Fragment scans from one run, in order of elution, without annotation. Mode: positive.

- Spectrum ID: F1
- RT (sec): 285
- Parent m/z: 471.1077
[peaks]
445.9676  60
435.7711  79
420.2185  76
358.1056  76
335.2355  70
282.9610  67
282.1157  70
273.8961  62
273.0546  81
269.0293  62
249.0560  127
248.0538  210
247.0887  59
247.0461  999
246.0411  63
241.0126  81
234.9441  79
229.0732  76
218.9816  98
212.9116  59
202.1071  70
177.0749  98
164.9372  64
154.0854  67
140.0025  91
116.0177  104
100.0748  91
82.0710  81

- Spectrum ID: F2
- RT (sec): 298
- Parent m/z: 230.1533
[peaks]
230.1517  567
217.0675  149
213.0940  79
202.8945  54
198.0899  142
190.1142  112
186.2340  91
186.0820  112
185.0775  117
184.0715  339
180.0656  107
177.0428  229
174.1112  98
174.0850  140
173.0799  278
172.0778  343
161.0818  107
160.0717  105
159.0895  93
159.0674  999
158.0607  163
132.0760  114
131.0706  103
130.0674  236
120.0451  121
100.0905  112

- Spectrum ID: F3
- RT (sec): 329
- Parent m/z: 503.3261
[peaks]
406.0243  81
377.1562  66
376.1918  62
375.2401  62
320.1866  90
278.2884  82
270.9197  64
262.9693  78
262.1705  67
261.1669  445
260.9970  66
260.1652  467
258.1486  89
254.9690  70
246.1839  69
245.1732  146
244.8819  77
244.1698  999
221.9829  64
210.0550  74
187.0905  78
181.0618  101
177.1988  81
176.0601  69
161.9912  73
129.1340  93
123.0430  87
106.0678  85

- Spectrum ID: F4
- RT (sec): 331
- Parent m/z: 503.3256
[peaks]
462.2789  53
423.1442  58
409.1625  67
403.0217  58
402.2120  56
382.1332  64
333.0217  53
314.8804  56
276.9932  60
270.1546  53
269.0774  50
261.1671  121
261.0468  71
260.2107  91
260.1628  747
259.8549  63
252.1234  51
246.9017  55
246.1782  52
245.1694  150
244.1697  999
242.9415  58
213.8867  68
185.0800  60
159.0721  64
149.0196  61
142.0725  64
127.0507  74

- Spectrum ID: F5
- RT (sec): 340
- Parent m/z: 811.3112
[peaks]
809.4333  96
742.8654  94
738.7103  80
716.9485  97
657.8505  80
631.3606  80
630.9661  103
621.0884  85
593.2394  89
558.8446  87
545.0447  103
485.4195  92
484.1284  106
468.0203  113
426.1391  526
425.1335  999
420.2793  80
412.9477  97
409.1635  111
355.0573  97
341.0949  77
230.9633  97
187.1113  103
184.0713  96
159.0875  90
140.0694  130
130.0870  99
97.0984  120

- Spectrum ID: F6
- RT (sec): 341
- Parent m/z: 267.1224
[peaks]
251.0582  86
228.1413  69
199.0942  76
198.0931  93
188.0643  66
186.8913  53
184.1054  68
184.0730  46
173.0796  63
172.0740  247
164.9600  72
160.0790  86
159.0676  999
159.0398  114
158.0583  236
155.0665  76
136.0603  75
132.0579  106
130.8863  72
130.0656  184
120.0468  79
110.8688  78
104.0671  76
93.0553  50
92.0608  111

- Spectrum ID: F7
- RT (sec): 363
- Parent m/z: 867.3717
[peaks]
835.4097  61
824.9227  71
757.4885  63
729.3708  58
668.7390  65
628.9249  52
600.2362  52
510.8611  54
491.1865  68
488.1426  55
467.2375  63
458.9346  75
457.3348  59
457.1988  61
457.1605  60
455.1689  180
454.1700  430
453.1672  999
452.6748  57
452.0195  53
437.1924  124
412.0389  59
345.2335  51
257.9392  74
240.1335  60
173.2206  54
167.0447  58
147.0461  62

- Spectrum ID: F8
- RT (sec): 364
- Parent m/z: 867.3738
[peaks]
456.1758  70
455.1644  184
455.0170  46
454.1711  240
453.1665  999
437.1931  46

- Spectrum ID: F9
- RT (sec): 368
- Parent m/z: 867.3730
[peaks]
455.1660  124
454.1731  330
453.1682  999
437.1903  45

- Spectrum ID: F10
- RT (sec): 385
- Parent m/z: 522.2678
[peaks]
490.2268  141
421.2006  101
408.3192  130
403.0701  101
354.2859  121
341.2159  126
339.2982  94
337.2718  164
333.9218  101
333.0839  97
314.2110  119
308.8464  153
259.1956  168
253.0463  119
208.8900  105
186.0829  108
185.9900  126
185.0733  144
184.1048  150
184.0732  999
170.1213  146
167.9755  128
147.1137  103
140.0729  141
133.0947  132
124.9978  146
107.0797  175
86.0972  139

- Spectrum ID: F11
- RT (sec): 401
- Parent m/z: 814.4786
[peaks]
681.0120  97
675.5272  102
556.3008  100
492.3113  105
463.3277  120
458.2201  100
451.3105  108
359.2783  147
336.1568  97
293.1219  225
275.1118  137
239.0885  102
189.1478  223
184.0740  999
179.0753  94
173.0429  91
172.1446  115
171.1376  508
163.0618  112
153.1292  178
147.0660  97
144.0940  102
135.1169  121
129.0543  160
120.0714  95
117.0499  107
112.0546  115
99.0424  91

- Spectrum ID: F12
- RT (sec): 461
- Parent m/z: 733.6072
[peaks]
685.0397  53
667.4182  53
589.5260  48
563.0764  45
552.3076  53
492.3015  46
402.2241  57
382.0090  52
381.3000  61
380.3482  66
380.3009  88
379.3007  371
378.2973  999
369.3335  54
367.3687  53
360.0107  49
349.0555  66
333.2250  57
326.2944  48
316.9792  56
265.2533  50
185.0792  47
184.0737  490
162.0494  59
158.0209  47
135.1226  59
124.9977  46
67.0110  46

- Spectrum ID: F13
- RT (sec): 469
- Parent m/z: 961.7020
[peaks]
789.5964  60
726.5435  68
725.5472  64
690.1266  84
682.9442  60
666.4497  67
665.4695  207
664.4547  392
663.4528  999
661.6273  71
661.5558  66
661.4312  68
660.4193  60
659.4495  234
658.4474  107
657.4362  89
604.8123  94
593.7902  60
367.2485  84
361.1974  72
346.0831  72
344.2253  201
343.2212  350
343.1089  58
321.2259  75
205.0860  72
204.0909  75
120.1256  75

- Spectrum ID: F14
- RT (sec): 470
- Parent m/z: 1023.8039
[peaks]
989.3615  112
930.3627  110
756.5906  117
727.5788  105
726.5508  300
725.5557  999
725.2420  122
724.5464  126
723.1343  126
722.4050  124
715.3882  117
702.4477  150
673.4551  101
668.4930  108
666.4828  339
664.4493  122
541.1891  119
520.4979  96
485.1556  98
428.2131  140
421.2773  110
401.1879  110
385.1622  98
343.2857  175
343.2252  119
297.0893  103
247.1359  105
168.0402  108

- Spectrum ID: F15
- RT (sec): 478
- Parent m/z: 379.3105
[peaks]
379.3116  999
377.3572  116
372.7645  65
356.3240  46
343.2212  101
332.2968  89
320.8736  71
293.1727  72
243.0129  80
236.0784  82
233.0340  58
232.9157  92
226.1995  63
214.1195  85
209.1051  51
196.0945  82
185.1261  72
183.0789  78
182.9068  78
182.0838  47
177.1195  67
177.0454  64
175.0857  58
173.1354  84
161.0565  90
148.0893  67
121.9211  64
105.0691  75

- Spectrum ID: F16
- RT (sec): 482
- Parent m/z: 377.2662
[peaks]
359.3476  416
355.2032  370
353.8371  666
349.8140  453
348.2691  379
340.2289  379
318.3153  509
300.2711  481
286.1832  268
254.1353  351
233.1738  231
214.9320  342
212.9375  481
200.0814  583
195.0911  629
184.0918  213
183.0952  555
182.1094  916
182.0791  999
165.1490  361
162.0547  462
132.0990  601
128.9920  398
122.0771  509
107.0817  472

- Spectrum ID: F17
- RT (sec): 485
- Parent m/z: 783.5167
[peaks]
780.5511  203
779.5237  123
728.5592  123
725.5566  121
723.4816  133
667.4856  121
666.4819  201
607.2931  121
584.8433  126
554.3036  117
465.2280  117
461.8512  121
397.9216  119
346.2346  144
341.3069  123
340.8921  126
337.0347  155
328.9818  142
268.1650  135
256.9788  128
214.1358  146
198.9774  142
185.1258  117
184.1024  135
184.0720  999
146.9808  245
123.1201  140
108.1270  146

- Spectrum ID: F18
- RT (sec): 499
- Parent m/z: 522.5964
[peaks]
522.5950  999
520.2673  237
509.3705  119
482.2752  119
425.4088  109
390.2981  115
386.1582  100
384.3496  151
383.3507  422
379.3273  109
361.3284  109
352.3660  153
345.2557  109
337.8897  133
335.2495  98
308.1166  113
305.2446  94
273.1691  94
247.0488  129
185.0829  94
184.9504  117
184.0701  318
171.0351  96
162.0748  102
139.1451  133
133.0877  96
125.1312  115
97.0983  129

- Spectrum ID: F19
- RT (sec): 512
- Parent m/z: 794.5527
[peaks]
792.3062  206
778.6041  192
758.5220  209
737.4753  267
733.4836  226
637.4785  196
635.5275  324
617.5145  280
605.5878  192
599.5303  226
535.4346  476
516.2986  283
511.3735  203
495.4070  466
490.3059  192
461.2585  216
442.2887  226
380.2939  189
373.0295  223
372.4270  213
341.3027  273
338.2809  189
204.0940  216
195.0011  230
186.0767  391
185.0775  216
184.0741  999
179.1412  209

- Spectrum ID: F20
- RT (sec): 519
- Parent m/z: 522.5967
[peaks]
522.5995  999
516.6060  93
485.2486  104
475.3161  95
456.0480  91
454.2371  85
441.3655  104
427.3917  96
409.2718  95
392.8907  95
390.2277  106
383.3486  193
377.7090  89
352.3654  119
337.2070  156
286.3110  98
270.3118  98
223.0596  89
210.1100  104
184.0730  135
168.0792  87
155.0070  109
137.1336  100
129.1410  83
104.1016  98
98.9899  122
84.0766  128
65.9107  102

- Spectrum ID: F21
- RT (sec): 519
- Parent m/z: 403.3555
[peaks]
385.3433  734
385.1123  462
341.3408  447
282.2708  507
281.2879  394
253.1823  507
247.2364  431
234.1462  484
233.2254  416
224.9607  401
215.1827  394
213.1696  507
199.1490  394
188.1543  416
185.1344  416
175.1542  492
173.1291  409
159.1116  462
157.0979  401
148.0733  999
147.1210  431
137.1382  439
119.0801  454
111.1138  500
111.0635  401
105.0326  394
95.0835  500
91.0489  538

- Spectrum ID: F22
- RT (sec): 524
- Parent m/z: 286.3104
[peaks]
271.1848  84
244.1265  98
243.1553  150
217.1200  125
203.1407  137
203.0869  123
202.0797  144
189.0804  180
188.1049  127
188.0689  328
187.0921  82
187.0567  238
186.0820  135
186.0553  533
183.0654  123
176.0662  180
175.0617  999
172.0764  133
159.0972  74
158.0559  82
147.0652  226
146.0615  324
132.0417  111
119.0756  100
118.0626  146
92.0339  92
74.0335  123
66.9556  82

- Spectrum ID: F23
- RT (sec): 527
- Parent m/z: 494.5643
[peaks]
494.5649  999
492.5543  116
482.1791  112
478.8152  143
463.2970  60
437.5190  52
419.3787  68
414.2773  70
381.3062  141
345.2150  74
334.2819  81
319.1809  118
307.1856  93
286.3040  118
273.2972  95
264.2604  130
251.9090  103
251.0705  95
250.0824  60
243.0532  74
241.9852  93
218.9576  83
184.0755  103
114.0921  116
109.1050  95
86.0972  122

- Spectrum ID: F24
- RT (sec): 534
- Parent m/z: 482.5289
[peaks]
480.5480  185
464.5325  153
403.3338  143
369.3380  161
360.3621  156
309.2625  177
283.2384  143
255.1631  161
254.2854  217
226.2509  143
217.0706  140
214.7864  137
213.1087  188
201.0471  153
200.0562  307
199.0539  999
194.0375  137
183.0361  156
180.8134  159
176.1475  177
176.0684  198
171.0560  206
168.0380  137
159.0825  204
125.0691  143
122.0332  164
114.0540  156
98.9820  214

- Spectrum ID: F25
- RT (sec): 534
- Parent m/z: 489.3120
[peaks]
489.3129  999
487.3573  71
486.5282  86
476.4481  83
473.3681  83
458.4285  93
445.7154  79
413.2588  74
362.1908  71
360.2904  81
344.1673  71
318.2409  83
299.1872  83
283.8476  94
274.9662  88
233.1739  69
233.1436  88
212.0885  114
201.0486  103
200.0525  101
199.0537  73
195.0051  78
187.0244  83
185.0533  94
184.0676  79
184.0002  88
166.0648  88
160.0844  106

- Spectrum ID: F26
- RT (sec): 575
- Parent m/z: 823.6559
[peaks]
821.5982  74
820.7947  68
683.5948  76
663.4448  68
648.6467  67
642.5024  100
484.2375  71
467.4096  68
464.3531  78
442.3340  165
441.3318  110
425.3291  164
424.3251  645
423.3860  69
423.3235  999
370.2092  68
368.3489  75
367.3120  76
305.9859  70
278.2124  76
275.9756  79
261.2157  86
245.8505  68
199.1405  69
184.0742  402
181.1262  74
173.0323  67
163.1014  83

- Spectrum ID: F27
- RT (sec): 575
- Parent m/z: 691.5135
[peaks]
691.5125  999
689.5566  227
689.5010  323
688.5464  209
552.5030  347
551.4980  369
550.3991  178
549.4878  175
505.3499  175
483.3657  227
443.2676  212
435.1939  194
404.3642  178
382.2270  209
326.1870  224
313.2787  181
282.2856  218
264.2735  375
257.1801  181
228.1352  221
227.1296  184
184.0741  978
172.0870  206
165.0953  184
133.0878  209
129.1161  184
111.1179  209
109.1071  243

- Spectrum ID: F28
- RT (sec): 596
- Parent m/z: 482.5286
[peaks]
482.5311  999
480.5512  324
480.3896  111
464.5235  108
375.2774  90
351.1909  100
341.3229  105
310.3398  111
286.3056  96
282.3175  190
270.3150  96
268.2990  161
259.2852  96
258.2800  191
256.2596  146
254.2857  198
253.1348  103
242.2978  90
227.2503  93
226.9896  101
225.1545  116
221.1398  95
198.1068  113
184.0733  100
166.0212  83
127.0800  116
124.0927  88
114.0688  113

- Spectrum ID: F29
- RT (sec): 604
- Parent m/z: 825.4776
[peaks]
823.5875  141
822.7279  134
822.6415  132
821.6255  121
810.6581  126
723.5445  130
687.6247  175
664.4877  115
637.8896  128
631.6320  137
630.6224  197
569.2250  113
537.2337  154
531.4257  139
408.1339  130
307.9747  126
306.9889  182
305.9810  999
305.2202  115
288.9740  152
288.1966  225
287.1838  124
264.2632  141
206.0547  137
184.0732  960
173.1210  113
104.1055  115
97.0982  160

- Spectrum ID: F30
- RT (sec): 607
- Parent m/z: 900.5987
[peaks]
900.5980  999
898.7430  116
897.7486  114
897.5280  230
896.7172  142
836.6539  122
782.5646  176
752.4898  114
746.5198  118
721.5903  138
718.6990  110
711.6311  176
693.3575  112
661.6017  120
648.4758  116
624.9820  118
599.5002  116
559.1582  125
552.9707  146
478.2754  110
468.1439  105
467.3787  125
325.0099  165
322.2099  105
319.2303  118
173.0163  120
164.0316  114
103.0715  140

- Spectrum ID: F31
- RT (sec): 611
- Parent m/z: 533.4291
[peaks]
533.4303  999
531.4802  278
531.3978  234
530.5655  297
505.4352  249
496.3109  263
494.4349  263
492.3932  346
491.3914  487
474.7401  297
407.1995  258
378.3017  346
363.7891  263
313.3168  244
309.1856  351
285.3048  288
284.2975  658
282.2797  492
266.2875  268
265.2764  283
264.2680  234
185.0560  258
184.0730  346
123.0895  312
121.0689  249
113.1303  268
93.0687  361
90.9939  283

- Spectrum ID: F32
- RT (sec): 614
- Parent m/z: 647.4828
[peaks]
647.4811  999
645.5381  152
645.4791  140
632.6218  82
602.4469  117
591.4996  97
508.4537  81
463.6633  108
463.3295  99
392.2429  109
391.2751  99
358.1374  82
357.9229  100
335.2256  102
314.2765  86
280.2607  84
264.2710  140
261.1214  88
252.2710  138
232.9057  99
221.2217  88
190.0285  131
183.0030  108
168.0372  99
138.0633  129
136.1268  102
125.0684  95
110.0597  90

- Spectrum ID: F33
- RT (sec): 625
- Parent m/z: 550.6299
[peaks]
550.6308  999
548.4492  87
548.3765  87
534.5618  153
503.5283  90
494.5759  98
490.4424  90
412.3457  90
409.3761  144
396.1558  96
395.2107  94
355.3380  100
330.9106  92
313.3130  153
298.3338  118
298.3039  96
284.2829  107
283.2783  85
282.3223  98
282.2786  98
277.2119  131
265.2729  87
264.2693  170
254.2886  120
237.2191  109
184.0756  103
148.0216  100
123.1115  102

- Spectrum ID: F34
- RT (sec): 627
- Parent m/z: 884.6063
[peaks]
884.6094  999
882.7139  88
882.4877  83
881.4623  71
862.6721  74
783.5034  73
780.5738  91
756.5090  101
723.2363  98
708.7951  95
655.0329  88
648.6079  76
641.3081  76
605.5559  71
603.5471  83
473.0429  100
412.3130  96
305.9800  194
288.9740  83
285.2454  89
283.0162  164
226.9505  103
200.8551  93
195.0047  96
184.0727  88
133.0876  71
122.9724  89
104.1055  95

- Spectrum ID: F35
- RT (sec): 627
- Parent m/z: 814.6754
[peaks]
797.6586  98
796.6696  130
754.5779  62
666.4940  57
634.6069  217
619.6294  58
618.6011  85
617.5966  153
616.6022  254
606.6179  61
604.5996  131
492.7602  60
467.2501  73
340.2908  62
283.2948  60
282.2855  91
265.2630  76
264.2682  283
253.2737  63
252.2667  65
185.0778  152
184.0726  999
175.1303  80
166.0927  73
154.1221  63
109.0987  59
81.0726  70
80.9813  65

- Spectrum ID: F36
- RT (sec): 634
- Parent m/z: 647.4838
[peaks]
647.4797  999
645.4581  129
644.5424  126
631.6926  61
533.3797  126
508.3611  82
448.7950  68
413.2934  72
391.2504  62
343.2776  89
335.2177  114
329.3239  64
314.8690  75
313.2473  83
289.1558  61
282.2979  87
281.3301  62
265.1360  61
264.2795  61
218.9658  70
182.1248  64
177.1190  76
161.0939  68
144.0790  72
135.0044  66
116.0664  69
115.0876  76
111.1154  63

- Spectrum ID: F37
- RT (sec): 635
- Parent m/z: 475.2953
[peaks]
473.4867  112
473.3487  124
472.7348  126
472.4913  143
420.2123  105
378.1983  102
365.1764  112
364.1750  238
363.1719  395
347.1594  100
309.9922  128
308.1121  121
307.1086  999
305.1534  112
288.2776  138
255.1271  97
252.0497  212
251.0492  782
237.1418  114
230.1323  164
208.1745  136
191.0906  107
190.0259  102
184.8862  119
148.1009  105
120.0796  109
98.9816  107
80.9471  128

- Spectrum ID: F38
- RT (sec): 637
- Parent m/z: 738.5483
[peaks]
738.5500  999
736.4962  42
680.4933  41
615.4987  40
601.5184  60
600.5084  38
599.4993  61
598.4925  36
577.5159  60
567.4679  35
556.5014  35
494.5499  35
477.4423  35
469.3286  34
395.3573  42
314.2781  36
313.2744  39
306.2913  36
260.2016  40
213.2161  34
198.2272  39
186.0823  39
184.0734  152
164.0056  40
156.0359  45
142.9437  38
120.9654  49
109.1051  45

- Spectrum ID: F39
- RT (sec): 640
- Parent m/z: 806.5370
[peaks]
760.5236  177
751.6455  188
748.4835  156
743.2436  136
740.5569  658
739.5534  872
738.5471  999
738.1150  162
708.5995  151
601.5272  153
575.3500  153
506.3107  304
463.3396  156
433.8633  145
397.3314  177
293.2373  153
274.1851  136
260.1627  136
184.0721  466
164.0114  153
163.1419  156
157.1252  159
146.9807  301
137.1288  220
104.1095  217
101.0793  278
87.0441  156
46.0235  188

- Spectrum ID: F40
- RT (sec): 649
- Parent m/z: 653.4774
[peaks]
653.4818  999
651.5204  135
651.4476  113
650.6679  116
650.4980  205
608.5855  118
522.3525  118
500.3547  133
472.1851  135
398.3482  135
397.3451  125
396.3630  109
377.3163  152
355.2081  130
351.2958  159
339.2554  166
337.2336  113
323.1722  145
316.2979  140
268.1925  159
224.0173  106
205.0871  106
195.9645  142
157.0809  152
137.0945  128
124.0880  171
115.0863  157
95.9542  116

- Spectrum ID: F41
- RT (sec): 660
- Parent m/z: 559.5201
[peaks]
559.5215  999
557.6389  122
557.5823  88
557.5259  104
557.3666  80
556.5793  88
542.0475  112
522.5658  82
499.1502  108
494.3520  80
471.3386  108
463.2729  90
460.4235  86
375.2723  100
372.3860  96
371.3510  78
356.1752  78
341.1177  106
332.2364  86
258.0167  94
242.8527  98
221.1168  100
210.9990  100
204.0776  142
199.1046  102
189.0830  88
184.8861  96
179.0673  126

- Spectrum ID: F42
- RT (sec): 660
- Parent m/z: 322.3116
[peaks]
322.3090  999
320.1700  113
319.1785  95
290.7113  124
282.7809  102
279.1390  98
265.1281  69
238.1147  108
227.1011  97
222.2208  73
214.1377  87
214.1174  86
213.1133  84
207.1646  47
203.9981  66
203.0991  80
203.0792  82
199.0906  69
198.1017  67
194.1515  87
192.0714  118
154.1202  109
148.0850  58
138.0970  102
133.0721  108
110.0601  217
98.0561  100
97.0528  171

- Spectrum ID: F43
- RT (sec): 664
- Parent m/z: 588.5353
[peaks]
588.5392  999
586.4697  159
570.4775  136
545.3613  130
459.3217  144
434.3477  180
434.0329  133
432.4193  112
431.3369  159
399.2910  115
354.0160  170
347.1824  120
319.1842  128
317.3083  151
314.2809  191
313.2769  180
296.3395  157
277.2248  141
266.1637  112
265.1884  117
261.2185  120
227.1541  115
198.0309  133
187.1491  128
131.0885  115
129.0888  146
122.0878  167
95.0892  157

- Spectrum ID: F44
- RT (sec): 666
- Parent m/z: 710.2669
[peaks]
708.6437  138
708.2712  155
706.5269  138
686.2407  181
671.2171  238
670.2402  359
669.3329  140
669.2333  638
668.2381  856
667.2387  999
651.3145  147
651.2383  133
645.5349  145
643.5098  233
641.5110  228
541.1758  147
540.3115  150
463.0544  150
401.8017  140
333.0744  145
283.2661  233
264.2701  162
201.1117  162
192.0018  138
186.0739  157
184.0701  157
121.0643  162
117.0884  136

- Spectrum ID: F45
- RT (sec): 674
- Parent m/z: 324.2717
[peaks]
324.2717  999
322.3208  64
322.2586  82
316.8978  123
295.1227  75
276.2693  112
266.1022  67
250.1200  82
244.1856  110
213.1345  96
210.1357  75
208.8410  102
196.1139  94
178.2243  62
176.0865  102
158.1009  88
154.0653  120
145.1000  90
145.0186  64
144.0627  99
134.0664  70
126.0355  62
116.0560  102
113.0286  104
112.0212  93
105.0039  70
99.0130  165
91.8853  82

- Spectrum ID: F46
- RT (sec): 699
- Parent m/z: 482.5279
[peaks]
482.5290  999
480.5481  194
476.3380  61
464.5213  124
447.4277  76
356.1994  63
327.1417  61
286.3058  80
282.3129  163
259.1212  86
258.2786  67
256.2655  123
255.2852  87
254.2818  352
244.2752  64
230.2833  72
230.2468  161
228.2321  79
226.2534  134
212.2425  76
196.0273  74
184.9040  72
176.0652  112
144.9848  69
134.8267  61
93.0665  63
86.0970  71
81.0885  68

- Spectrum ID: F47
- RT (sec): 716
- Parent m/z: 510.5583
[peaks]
508.5789  999
508.2930  133
506.1352  168
492.5651  139
492.5342  185
488.9673  145
478.5400  130
469.3756  356
466.4030  130
454.4940  153
451.4733  151
438.3040  151
405.3788  139
287.1650  165
283.3210  153
283.2690  148
264.2694  171
260.2840  133
254.2852  209
251.2526  148
240.2653  139
208.1000  185
183.9753  139
177.0265  171
162.9994  220
149.0266  174
137.0610  235
132.0780  171

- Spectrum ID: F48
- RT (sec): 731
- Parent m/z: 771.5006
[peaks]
769.6697  120
768.4703  132
723.6437  123
634.5013  109
627.5272  281
613.4879  112
605.4740  118
578.5106  132
575.5181  109
426.2427  127
342.0327  112
341.3179  132
338.2712  205
335.2253  127
334.9670  140
314.2756  203
232.1351  109
226.0217  118
221.2210  123
216.9196  112
195.0001  999
189.1877  112
184.0712  232
157.1291  129
157.0899  138
146.9801  109
109.0980  132
95.0886  152

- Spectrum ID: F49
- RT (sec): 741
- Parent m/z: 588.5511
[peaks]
588.5485  999
586.5733  361
586.4789  368
546.3491  388
532.3384  326
520.2719  319
502.4805  465
482.5590  541
457.1988  347
417.1388  409
343.0910  319
329.0509  409
325.3258  326
316.9936  319
310.8337  312
309.3251  354
304.2591  354
292.0540  513
285.1046  430
233.0219  340
230.2054  409
216.0933  347
195.0049  381
169.0521  458
162.0470  451
151.0406  395
134.0227  395
82.9484  479

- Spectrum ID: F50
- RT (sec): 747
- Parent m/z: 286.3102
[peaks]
229.1113  80
228.1284  74
227.1477  87
225.1031  90
202.0878  108
200.0695  77
189.0775  81
188.0706  110
187.0581  98
186.0535  534
176.0648  229
175.0599  999
168.9999  102
164.0594  111
162.0538  92
158.0631  92
151.0109  77
149.1091  95
147.0633  113
146.0609  393
133.0667  125
130.0684  98
119.0775  83
119.0602  101
117.0515  104
105.8937  110
105.0322  80
91.0505  96

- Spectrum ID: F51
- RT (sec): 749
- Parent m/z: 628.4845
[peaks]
598.4376  107
585.3992  104
562.5189  111
561.4982  454
560.4994  999
526.6227  100
521.5806  155
448.0282  132
371.2177  132
363.9310  115
355.2800  119
342.2503  107
337.2688  102
335.1605  117
328.2313  117
318.2497  141
314.2727  100
313.9275  104
313.2762  100
306.2825  141
299.2954  113
179.1164  109
170.1567  98
162.9965  104
145.1042  117
138.0983  117
117.0534  132
95.0636  141

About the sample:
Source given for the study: Homo sapiens
Acquired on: maXis
Preparation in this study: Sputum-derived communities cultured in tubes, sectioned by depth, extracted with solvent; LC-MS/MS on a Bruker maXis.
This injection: treatment: untreated; material: sputum culture section
Dataset: 3D WinCF Tubes
Accession: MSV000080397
